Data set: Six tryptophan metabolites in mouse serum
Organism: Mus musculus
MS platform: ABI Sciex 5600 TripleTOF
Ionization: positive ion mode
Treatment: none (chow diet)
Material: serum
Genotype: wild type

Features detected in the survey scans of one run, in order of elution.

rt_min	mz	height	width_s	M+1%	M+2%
9.33	468.5076	6.9e2	18	-	-
9.33	545.7601	6.2e2	26	-	-
9.33	817.9028	5.3e2	18	150	-
9.33	118.0855	5.2e2	54	-	-
9.33	341.0903	4.7e2	23	-	-
9.33	569.7128	4.4e2	18	-	-
9.33	834.8760	4.2e2	16	-	-
9.33	266.0986	2.6e2	21	-	-
9.37	533.7465	2.3e3	16	70	-
9.37	276.1036	2.2e3	23	51	-
9.37	296.6159	2.0e3	23	-	-
9.37	525.2435	2.0e3	16	43	-
9.37	387.2002	1.9e3	16	-	-
9.37	527.2853	1.9e3	13	60	-
9.37	277.6268	1.8e3	18	-	-
9.37	486.6370	1.7e3	23	-	-
9.37	524.7424	1.7e3	23	52	-
9.37	576.3263	1.6e3	13	-	-
9.37	520.2694	1.6e3	21	-	-
9.37	568.2074	1.6e3	16	-	-
9.37	522.8934	1.5e3	21	-	-
9.37	652.2426	1.5e3	16	-	-
9.37	564.9083	1.4e3	13	-	-
9.37	267.0973	1.4e3	28	46	-
9.37	506.7335	1.3e3	18	59	-
9.37	830.8618	1.3e3	10	-	-
9.37	829.8613	1.3e3	13	-	-
9.37	565.2338	1.2e3	23	-	-
9.37	598.2096	1.2e3	21	-	-
9.37	391.2813	1.1e3	10	-	-
9.37	413.2100	1.1e3	21	-	-
9.37	559.3398	1.1e3	18	-	-
9.37	654.2689	1.0e3	26	-	-
9.37	452.2787	1.0e3	21	-	-
9.37	545.0156	1.0e3	16	-	-
9.37	542.2527	8.4e2	16	-	-
9.37	794.9139	8.2e2	18	-	-
9.37	348.2367	7.7e2	21	-	-
9.37	288.6114	7.4e2	13	-	-
9.37	285.6119	6.5e2	31	-	-
